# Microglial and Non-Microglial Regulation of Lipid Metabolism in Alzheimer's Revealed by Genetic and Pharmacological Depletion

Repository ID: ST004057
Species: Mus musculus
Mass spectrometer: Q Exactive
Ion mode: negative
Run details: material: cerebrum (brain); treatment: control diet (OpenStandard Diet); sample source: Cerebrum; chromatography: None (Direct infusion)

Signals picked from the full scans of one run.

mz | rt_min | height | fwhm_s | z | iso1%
858.924 | 0.05 | 5.3e4 | 3 | - | -
908.920 | 0.06 | 3.9e4 | 2 | - | -
560.589 | 0.06 | 3.7e4 | 2 | - | -
658.938 | 0.76 | 9.0e4 | 3 | - | -
559.294 | 0.76 | 6.3e4 | 3 | - | -
834.526 | 0.77 | 3.7e6 | 3 | 1 | 51
678.432 | 0.77 | 3.2e6 | 3 | 1 | 37
986.835 | 0.77 | 1.7e6 | 3 | 1 | 18
885.546 | 0.77 | 1.4e6 | 3 | 1 | 51
952.833 | 0.77 | 8.7e5 | 3 | - | -
788.542 | 0.77 | 8.1e5 | 3 | 1 | 46
886.842 | 0.77 | 7.5e5 | 4 | 1 | 16
693.468 | 0.77 | 6.7e5 | 3 | 1 | 42
592.947 | 0.77 | 6.4e5 | 3 | - | -
559.951 | 0.77 | 6.3e5 | 3 | 1 | 13
642.943 | 0.77 | 5.7e5 | 4 | 1 | 5
572.306 | 0.77 | 5.5e5 | 3 | 1 | 37
708.435 | 0.77 | 5.4e5 | 3 | 1 | 49
692.940 | 0.77 | 5.1e5 | 3 | 1 | 6
778.511 | 0.77 | 4.3e5 | 4 | 1 | 46
920.844 | 0.77 | 4.2e5 | 3 | 1 | 17
659.944 | 0.77 | 4.2e5 | 3 | 1 | 16
742.937 | 0.77 | 4.1e5 | 3 | - | -
675.939 | 0.77 | 3.9e5 | 3 | - | -
578.272 | 0.77 | 3.8e5 | 4 | 1 | 30
686.474 | 0.77 | 3.7e5 | 4 | 1 | 38
857.515 | 0.77 | 3.2e5 | 3 | 1 | 51
888.620 | 0.77 | 3.2e5 | 4 | 1 | 60
786.849 | 0.77 | 3.2e5 | 4 | 1 | 15
810.526 | 0.77 | 3.2e5 | 3 | 1 | 51
576.952 | 0.77 | 3.1e5 | 3 | - | -
883.531 | 0.77 | 2.9e5 | 3 | 1 | 47
786.526 | 0.77 | 2.8e5 | 4 | 1 | 50
744.479 | 0.77 | 2.6e5 | 4 | 1 | 40
838.557 | 0.77 | 2.4e5 | 4 | 1 | 51
852.840 | 0.77 | 2.4e5 | 3 | 1 | 14
848.541 | 0.77 | 2.3e5 | 3 | 1 | 49
820.850 | 0.77 | 2.2e5 | 3 | 1 | 15
794.544 | 0.77 | 2.1e5 | 4 | 1 | 48
726.369 | 0.77 | 2.1e5 | 3 | 1 | 46
580.961 | 0.77 | 2.0e5 | 3 | 1 | 14
624.951 | 0.77 | 2.0e5 | 3 | - | -
973.781 | 0.77 | 1.9e5 | 4 | 1 | 67
590.949 | 0.77 | 1.9e5 | 4 | 1 | 48
892.926 | 0.77 | 1.9e5 | 3 | - | -
621.354 | 0.77 | 1.7e5 | 3 | 1 | 35
824.542 | 0.77 | 1.7e5 | 4 | 1 | 53
709.368 | 0.77 | 1.6e5 | 4 | 1 | 40
593.448 | 0.77 | 1.5e5 | 3 | - | -
610.449 | 0.77 | 1.5e5 | 3 | 2 | 41
790.936 | 0.77 | 1.5e5 | 4 | - | -
766.536 | 0.77 | 1.5e5 | 4 | 1 | 43
992.919 | 0.77 | 1.4e5 | 3 | - | -
747.515 | 0.77 | 1.4e5 | 3 | 1 | 45
608.283 | 0.77 | 1.4e5 | 3 | 1 | 33
809.934 | 0.77 | 1.3e5 | 3 | - | -
617.945 | 0.77 | 1.3e5 | 3 | - | -
584.949 | 0.77 | 1.3e5 | 3 | - | -
567.948 | 0.77 | 1.3e5 | 3 | - | -
720.857 | 0.77 | 1.3e5 | 3 | - | -
743.439 | 0.77 | 1.3e5 | 3 | - | -
680.954 | 0.77 | 1.3e5 | 4 | - | -
882.526 | 0.77 | 1.2e5 | 3 | - | -
776.434 | 0.77 | 1.2e5 | 3 | - | -
591.400 | 0.77 | 1.2e5 | 3 | 1 | 38
774.542 | 0.77 | 1.2e5 | 3 | 1 | 48
667.942 | 0.77 | 1.2e5 | 3 | - | -
826.431 | 0.77 | 1.2e5 | 3 | 2 | 88
660.446 | 0.77 | 1.2e5 | 3 | 2 | 56
628.369 | 0.77 | 1.2e5 | 3 | 1 | 29
602.317 | 0.77 | 1.1e5 | 3 | - | -
970.937 | 0.77 | 1.1e5 | 4 | - | -
611.093 | 0.77 | 1.1e5 | 3 | 1 | 33
558.953 | 0.77 | 1.1e5 | 3 | 2 | 40
574.955 | 0.77 | 1.1e5 | 3 | 1 | 47
890.929 | 0.77 | 1.1e5 | 4 | - | -
832.547 | 0.77 | 1.1e5 | 3 | 1 | 50
673.479 | 0.77 | 1.0e5 | 3 | 1 | 33
856.927 | 0.77 | 1.0e5 | 4 | - | -
832.511 | 0.77 | 9.9e4 | 4 | 1 | 54
718.463 | 0.77 | 9.9e4 | 3 | 1 | 43
760.510 | 0.77 | 9.7e4 | 3 | 1 | 52
608.951 | 0.77 | 9.6e4 | 3 | 2 | 40
960.932 | 0.77 | 9.6e4 | 3 | - | -
756.934 | 0.77 | 9.6e4 | 3 | 1 | 28
746.510 | 0.77 | 9.5e4 | 3 | - | -
691.944 | 0.77 | 9.5e4 | 3 | - | -
860.939 | 0.77 | 9.3e4 | 3 | - | -
717.938 | 0.77 | 9.3e4 | 3 | - | -
626.443 | 0.77 | 9.3e4 | 3 | - | -
756.380 | 0.77 | 9.0e4 | 4 | 1 | 34
859.930 | 0.77 | 9.0e4 | 3 | - | -
804.515 | 0.77 | 9.0e4 | 3 | 1 | 47
640.946 | 0.77 | 8.9e4 | 3 | - | -
603.321 | 0.77 | 8.8e4 | 4 | - | -
824.935 | 0.77 | 8.8e4 | 4 | - | -
700.937 | 0.77 | 8.8e4 | 3 | - | -
841.926 | 0.77 | 8.8e4 | 3 | - | -
926.424 | 0.77 | 8.7e4 | 3 | 2 | 147
793.435 | 0.77 | 8.7e4 | 3 | - | -
820.510 | 0.77 | 8.6e4 | 3 | 1 | 49
634.946 | 0.77 | 8.2e4 | 3 | 2 | 52
594.961 | 0.77 | 8.0e4 | 3 | - | -
659.548 | 0.77 | 8.0e4 | 3 | 1 | 39
686.855 | 0.77 | 7.9e4 | 4 | - | -
713.270 | 0.77 | 7.8e4 | 3 | 1 | 56
870.944 | 0.77 | 7.8e4 | 3 | - | -
941.802 | 0.77 | 7.8e4 | 3 | 1 | 73
619.413 | 0.77 | 7.8e4 | 3 | 2 | 72
909.546 | 0.77 | 7.6e4 | 3 | 1 | 47
972.831 | 0.77 | 7.4e4 | 4 | - | -
936.935 | 0.77 | 7.4e4 | 3 | - | -
910.935 | 0.77 | 7.3e4 | 3 | - | -
918.831 | 0.77 | 7.3e4 | 3 | - | -
808.547 | 0.77 | 7.2e4 | 3 | 1 | 53
809.429 | 0.77 | 7.1e4 | 3 | - | -
806.495 | 0.77 | 7.0e4 | 3 | 1 | 74
878.600 | 0.77 | 7.0e4 | 3 | 1 | 41
701.510 | 0.77 | 6.9e4 | 3 | - | -
623.295 | 0.77 | 6.9e4 | 3 | 1 | 31
650.941 | 0.77 | 6.7e4 | 3 | 1 | 32
573.375 | 0.77 | 6.5e4 | 3 | - | -
601.406 | 0.77 | 6.4e4 | 3 | - | -
741.940 | 0.77 | 6.4e4 | 3 | - | -
800.930 | 0.77 | 6.4e4 | 3 | - | -
878.494 | 0.77 | 6.3e4 | 4 | 1 | 55
739.379 | 0.77 | 6.3e4 | 3 | 1 | 46
551.188 | 0.77 | 6.2e4 | 3 | - | -
992.416 | 0.77 | 6.1e4 | 3 | 1 | 57
740.940 | 0.77 | 6.1e4 | 3 | - | -
600.944 | 0.77 | 6.1e4 | 3 | - | -
750.542 | 0.77 | 6.0e4 | 3 | 1 | 59
576.446 | 0.77 | 6.0e4 | 3 | - | -
881.515 | 0.77 | 6.0e4 | 3 | - | -
976.421 | 0.77 | 5.9e4 | 3 | 2 | 129
669.456 | 0.77 | 5.9e4 | 3 | 1 | 57
784.547 | 0.77 | 5.8e4 | 3 | 1 | 39
601.320 | 0.77 | 5.8e4 | 3 | - | -
658.949 | 0.77 | 5.7e4 | 3 | - | -
679.358 | 0.77 | 5.7e4 | 3 | - | -
722.450 | 0.77 | 5.7e4 | 3 | 1 | 41
689.459 | 0.77 | 5.6e4 | 3 | - | -
816.573 | 0.77 | 5.5e4 | 3 | 1 | 62
728.902 | 0.77 | 5.5e4 | 3 | - | -
656.941 | 0.77 | 5.5e4 | 3 | - | -
654.945 | 0.77 | 5.5e4 | 3 | - | -
906.631 | 0.77 | 5.5e4 | 3 | 1 | 53
617.401 | 0.77 | 5.5e4 | 3 | - | -
720.516 | 0.77 | 5.4e4 | 3 | 1 | 47
645.433 | 0.77 | 5.2e4 | 3 | - | -
593.234 | 0.77 | 5.2e4 | 3 | - | -
557.380 | 0.77 | 5.1e4 | 3 | - | -
822.576 | 0.77 | 4.9e4 | 3 | - | -
816.529 | 0.77 | 4.9e4 | 3 | 1 | 63
664.346 | 0.77 | 4.9e4 | 3 | - | -
959.922 | 0.77 | 4.7e4 | 3 | - | -
863.562 | 0.77 | 4.7e4 | 3 | - | -
894.941 | 0.77 | 4.7e4 | 3 | - | -
600.255 | 0.77 | 4.7e4 | 3 | - | -
904.615 | 0.77 | 4.7e4 | 3 | 3 | 83
603.249 | 0.77 | 4.6e4 | 3 | - | -
658.380 | 0.77 | 4.6e4 | 3 | - | -
857.465 | 0.77 | 4.6e4 | 3 | - | -
628.909 | 0.77 | 4.5e4 | 3 | - | -
593.284 | 0.77 | 4.5e4 | 3 | - | -
736.484 | 0.77 | 4.5e4 | 3 | 2 | 72
957.921 | 0.77 | 4.5e4 | 3 | - | -
802.558 | 0.77 | 4.5e4 | 3 | - | -
734.938 | 0.77 | 4.5e4 | 3 | - | -
566.951 | 0.77 | 4.4e4 | 3 | - | -
674.946 | 0.77 | 4.4e4 | 3 | - | -
710.948 | 0.77 | 4.4e4 | 4 | - | -
778.899 | 0.77 | 4.4e4 | 3 | - | -
578.912 | 0.77 | 4.3e4 | 3 | 2 | 67
865.499 | 0.77 | 4.3e4 | 3 | - | -
772.525 | 0.77 | 4.3e4 | 3 | - | -
844.640 | 0.77 | 4.3e4 | 3 | - | -
748.483 | 0.77 | 4.3e4 | 2 | 2 | 77
892.423 | 0.77 | 4.3e4 | 3 | - | -
968.941 | 0.77 | 4.3e4 | 3 | - | -
726.541 | 0.77 | 4.2e4 | 3 | 1 | 53
809.516 | 0.77 | 4.2e4 | 3 | - | -
744.951 | 0.77 | 4.2e4 | 3 | - | -
600.510 | 0.77 | 4.2e4 | 3 | - | -
574.973 | 0.77 | 4.2e4 | 3 | - | -
867.928 | 0.77 | 4.1e4 | 3 | - | -
938.829 | 0.77 | 4.1e4 | 3 | - | -
820.930 | 0.77 | 4.1e4 | 3 | - | -
723.261 | 0.77 | 4.0e4 | 3 | - | -
842.425 | 0.77 | 4.0e4 | 3 | - | -
840.528 | 0.77 | 4.0e4 | 3 | - | -
661.427 | 0.77 | 4.0e4 | 3 | - | -
806.931 | 0.77 | 3.9e4 | 3 | 1 | 74
769.500 | 0.77 | 3.9e4 | 3 | - | -
862.606 | 0.77 | 3.8e4 | 3 | - | -
844.559 | 0.77 | 3.8e4 | 3 | - | -
886.604 | 0.77 | 3.8e4 | 3 | - | -
647.347 | 0.77 | 3.8e4 | 3 | - | -
808.512 | 0.77 | 3.8e4 | 3 | - | -
800.541 | 0.77 | 3.7e4 | 3 | - | -
833.927 | 0.77 | 3.7e4 | 3 | - | -
962.970 | 0.77 | 3.7e4 | 3 | - | -
773.530 | 0.77 | 3.7e4 | 3 | - | -
684.942 | 0.78 | 5.8e4 | 3 | - | -
817.932 | 0.78 | 5.0e4 | 3 | - | -
794.947 | 0.78 | 4.7e4 | 3 | - | -
588.954 | 0.78 | 4.5e4 | 3 | - | -
828.896 | 0.78 | 4.0e4 | 3 | - | -
726.942 | 0.78 | 1.1e5 | 4 | - | -
617.402 | 0.99 | 5.4e5 | 4 | 1 | 33
625.318 | 0.99 | 1.8e5 | 3 | 1 | 21
659.412 | 0.99 | 5.8e4 | 3 | - | -
747.465 | 0.99 | 4.4e4 | 3 | - | -
597.229 | 0.99 | 4.4e4 | 4 | - | -
718.958 | 0.99 | 4.0e4 | 7 | - | -
573.375 | 1.00 | 4.9e5 | 4 | 1 | 30
601.407 | 1.00 | 4.8e5 | 4 | 1 | 41
557.380 | 1.00 | 3.2e5 | 6 | - | -
581.292 | 1.00 | 1.7e5 | 4 | - | -
579.409 | 1.00 | 1.1e5 | 2 | 1 | 25
713.370 | 1.00 | 8.4e4 | 4 | 1 | 38
615.386 | 1.00 | 7.0e4 | 3 | - | -
667.461 | 1.00 | 6.6e4 | 3 | - | -
595.404 | 1.00 | 6.3e4 | 2 | - | -
631.382 | 1.00 | 5.8e4 | 4 | - | -
551.378 | 1.00 | 5.7e4 | 2 | - | -
611.399 | 1.00 | 5.7e4 | 2 | - | -
589.370 | 1.00 | 5.3e4 | 6 | - | -
820.276 | 1.00 | 4.8e4 | 4 | - | -
711.487 | 1.00 | 4.7e4 | 2 | - | -
703.439 | 1.00 | 4.7e4 | 3 | - | -
639.430 | 1.00 | 4.6e4 | 2 | - | -
675.407 | 1.00 | 3.8e4 | 4 | - | -
802.310 | 1.01 | 4.0e5 | 4 | 1 | 48
559.295 | 1.01 | 2.8e5 | 3 | 1 | 26
603.321 | 1.01 | 2.3e5 | 3 | 1 | 35
595.272 | 1.01 | 1.1e5 | 3 | - | -
639.298 | 1.01 | 9.8e4 | 4 | - | -
986.912 | 1.01 | 9.3e4 | 6 | - | -
551.246 | 1.01 | 9.1e4 | 3 | - | -
623.435 | 1.01 | 8.6e4 | 3 | - | -
575.232 | 1.01 | 7.8e4 | 3 | - | -
573.274 | 1.01 | 6.9e4 | 6 | - | -
604.949 | 1.01 | 6.7e4 | 7 | - | -
619.258 | 1.01 | 6.6e4 | 4 | - | -
886.921 | 1.01 | 5.9e4 | 7 | - | -
663.285 | 1.01 | 5.9e4 | 3 | - | -
804.935 | 1.01 | 5.1e4 | 6 | - | -
727.350 | 1.01 | 4.9e4 | 4 | - | -
815.280 | 1.01 | 4.9e4 | 5 | 1 | 61
707.310 | 1.01 | 4.8e4 | 3 | - | -
822.273 | 1.01 | 4.8e4 | 5 | - | -
770.934 | 1.01 | 4.7e4 | 6 | - | -
552.271 | 1.01 | 4.2e4 | 4 | - | -
597.268 | 1.01 | 3.8e4 | 3 | - | -
591.170 | 1.01 | 3.8e4 | 3 | - | -
795.362 | 1.01 | 3.7e4 | 2 | - | -
647.347 | 1.02 | 1.5e5 | 3 | 1 | 34
691.373 | 1.02 | 1.0e5 | 3 | - | -
954.925 | 1.02 | 8.3e4 | 6 | - | -
779.425 | 1.02 | 6.6e4 | 3 | - | -
683.324 | 1.02 | 6.6e4 | 3 | - | -
735.399 | 1.02 | 6.5e4 | 3 | - | -
661.327 | 1.02 | 3.9e4 | 4 | - | -
654.945 | 1.03 | 1.2e5 | 6 | - | -
754.939 | 1.03 | 1.2e5 | 7 | 1 | 20
854.932 | 1.03 | 1.0e5 | 7 | 1 | 19
720.937 | 1.03 | 9.3e4 | 7 | - | -
594.961 | 1.03 | 7.3e4 | 6 | - | -
560.959 | 1.03 | 7.3e4 | 6 | - | -
668.961 | 1.03 | 5.9e4 | 13 | - | -
610.956 | 1.03 | 5.8e4 | 6 | - | -
618.964 | 1.03 | 5.5e4 | 6 | - | -
688.947 | 1.03 | 5.3e4 | 7 | - | -
704.942 | 1.03 | 5.1e4 | 7 | - | -
788.941 | 1.03 | 3.8e4 | 7 | - | -
853.843 | 1.03 | 3.7e4 | 7 | - | -
611.094 | 1.04 | 4.5e5 | 5 | 1 | 32
920.923 | 1.04 | 1.5e5 | 6 | 1 | 19
820.930 | 1.04 | 1.1e5 | 7 | 1 | 21
554.952 | 1.04 | 7.3e4 | 6 | - | -
588.954 | 1.04 | 6.3e4 | 6 | - | -
768.954 | 1.04 | 6.2e4 | 7 | - | -
568.967 | 1.04 | 5.6e4 | 6 | - | -
834.946 | 1.04 | 5.4e4 | 7 | - | -
620.944 | 1.04 | 5.0e4 | 6 | - | -
734.953 | 1.04 | 3.9e4 | 7 | - | -
870.925 | 1.04 | 3.9e4 | 6 | - | -
670.941 | 1.04 | 3.7e4 | 7 | - | -
614.336 | 1.05 | 6.5e4 | 6 | 1 | 38
558.953 | 1.05 | 4.0e4 | 5 | - | -
603.388 | 1.12 | 4.6e5 | 2 | 1 | 39
631.383 | 1.12 | 2.9e5 | 3 | 1 | 38
597.427 | 1.12 | 2.5e5 | 3 | 1 | 36
559.295 | 1.12 | 2.5e5 | 4 | 1 | 28
631.419 | 1.12 | 2.0e5 | 2 | 1 | 41
581.432 | 1.12 | 1.8e5 | 3 | 1 | 33
647.347 | 1.12 | 1.5e5 | 4 | - | -
723.300 | 1.12 | 1.4e5 | 4 | - | -
567.534 | 1.12 | 1.4e5 | 2 | - | -
579.409 | 1.12 | 1.4e5 | 4 | - | -
623.435 | 1.12 | 1.1e5 | 5 | - | -
575.283 | 1.12 | 1.0e5 | 4 | - | -
691.373 | 1.12 | 9.5e4 | 4 | - | -
735.399 | 1.12 | 8.2e4 | 3 | - | -
583.331 | 1.12 | 7.6e4 | 4 | - | -
667.462 | 1.12 | 7.4e4 | 6 | - | -
648.373 | 1.12 | 7.4e4 | 3 | - | -
567.372 | 1.12 | 7.0e4 | 7 | - | -
595.404 | 1.12 | 6.9e4 | 9 | - | -
575.232 | 1.12 | 6.4e4 | 7 | - | -
659.414 | 1.12 | 6.2e4 | 5 | - | -
619.258 | 1.12 | 6.0e4 | 4 | - | -
663.285 | 1.12 | 6.0e4 | 4 | - | -
779.425 | 1.12 | 6.0e4 | 6 | - | -
711.488 | 1.12 | 5.7e4 | 4 | - | -
741.266 | 1.12 | 5.6e4 | 3 | - | -
661.327 | 1.12 | 4.8e4 | 3 | - | -
751.336 | 1.12 | 4.8e4 | 2 | - | -
655.425 | 1.12 | 4.2e4 | 3 | - | -
565.437 | 1.13 | 4.1e5 | 5 | 1 | 38
568.437 | 1.13 | 4.9e4 | 3 | - | -
890.453 | 1.13 | 4.7e4 | 4 | - | -
605.294 | 1.13 | 4.3e4 | 5 | - | -
641.474 | 1.13 | 4.3e4 | 3 | - | -
673.339 | 1.14 | 4.7e4 | 16 | - | -
613.393 | 1.15 | 4.7e4 | 35 | - | -
834.619 | 1.15 | 4.0e4 | 27 | - | -
874.928 | 1.15 | 3.8e4 | 7 | - | -
552.271 | 1.16 | 5.0e4 | 37 | - | -
581.273 | 1.16 | 4.9e4 | 15 | - | -
659.324 | 1.16 | 4.4e4 | 17 | - | -
661.544 | 1.16 | 4.4e4 | 4 | - | -
860.635 | 1.17 | 4.0e4 | 3 | - | -
791.936 | 1.18 | 6.2e4 | 6 | - | -
587.305 | 1.20 | 6.6e4 | 46 | - | -
581.513 | 1.21 | 3.7e4 | 3 | - | -
933.920 | 1.22 | 6.1e4 | 22 | - | -
973.834 | 1.22 | 4.1e4 | 26 | - | -
609.287 | 1.23 | 5.1e4 | 54 | - | -
857.929 | 1.23 | 4.2e4 | 26 | - | -
791.930 | 1.25 | 5.1e4 | 10 | - | -
811.895 | 1.25 | 3.8e4 | 7 | - | -
594.961 | 1.26 | 8.5e4 | 21 | - | -
748.985 | 1.26 | 5.8e4 | 8 | - | -
749.407 | 1.26 | 5.7e4 | 15 | - | -
683.470 | 1.26 | 4.7e4 | 70 | - | -
917.925 | 1.26 | 4.4e4 | 4 | - | -
797.546 | 1.26 | 4.1e4 | 4 | - | -
826.513 | 1.26 | 3.8e4 | 11 | - | -
860.589 | 1.26 | 3.8e4 | 15 | - | -
599.378 | 1.27 | 4.6e4 | 26 | - | -
796.510 | 1.27 | 4.4e4 | 25 | - | -
906.924 | 1.27 | 4.1e4 | 23 | - | -
785.550 | 1.27 | 4.0e4 | 8 | - | -
761.898 | 1.27 | 4.0e4 | 7 | - | -
924.920 | 1.28 | 4.5e4 | 9 | - | -
618.446 | 1.28 | 4.0e4 | 9 | - | -
678.906 | 1.28 | 3.9e4 | 14 | - | -
585.362 | 1.29 | 6.3e4 | 72 | - | -
812.538 | 1.29 | 6.2e4 | 34 | - | -
575.442 | 1.29 | 5.3e4 | 37 | - | -
559.471 | 1.29 | 4.1e4 | 37 | - | -
620.863 | 1.29 | 3.7e4 | 12 | - | -
724.484 | 1.29 | 3.7e4 | 5 | - | -
774.936 | 1.30 | 6.6e4 | 10 | - | -
557.331 | 1.32 | 5.6e4 | 44 | - | -
641.424 | 1.32 | 4.1e4 | 29 | - | -
573.327 | 1.32 | 3.8e4 | 14 | - | -
748.524 | 1.33 | 7.9e4 | 19 | - | -
812.534 | 1.33 | 6.4e4 | 24 | - | -
644.957 | 1.33 | 5.8e4 | 21 | - | -
620.417 | 1.33 | 4.6e4 | 10 | - | -
720.400 | 1.33 | 4.5e4 | 27 | - | -
700.524 | 1.33 | 4.3e4 | 12 | - | -
768.437 | 1.33 | 3.9e4 | 5 | - | -
668.444 | 1.33 | 3.9e4 | 3 | - | -
772.395 | 1.33 | 3.7e4 | 6 | - | -
601.320 | 1.34 | 1.8e5 | 21 | - | -
670.459 | 1.34 | 8.9e4 | 40 | - | -
790.550 | 1.34 | 6.9e4 | 28 | - | -
791.934 | 1.34 | 6.2e4 | 11 | - | -
585.325 | 1.34 | 5.9e4 | 73 | - | -
697.487 | 1.34 | 5.4e4 | 71 | - | -
740.383 | 1.34 | 5.3e4 | 47 | - | -
611.435 | 1.34 | 4.8e4 | 8 | - | -
842.427 | 1.34 | 4.8e4 | 5 | - | -
657.532 | 1.34 | 4.8e4 | 15 | - | -
905.617 | 1.34 | 3.9e4 | 11 | - | -
892.530 | 1.34 | 3.8e4 | 18 | - | -
961.884 | 1.34 | 3.7e4 | 6 | - | -
959.922 | 1.35 | 4.5e4 | 23 | - | -
595.913 | 1.35 | 3.9e4 | 9 | - | -
581.512 | 1.35 | 3.8e4 | 19 | - | -
746.485 | 1.36 | 5.0e4 | 52 | - | -
633.323 | 1.36 | 4.7e4 | 6 | - | -
846.525 | 1.36 | 4.5e4 | 23 | - | -
751.000 | 1.36 | 4.3e4 | 10 | - | -
794.567 | 1.36 | 4.2e4 | 14 | - | -
736.438 | 1.36 | 3.9e4 | 5 | - | -
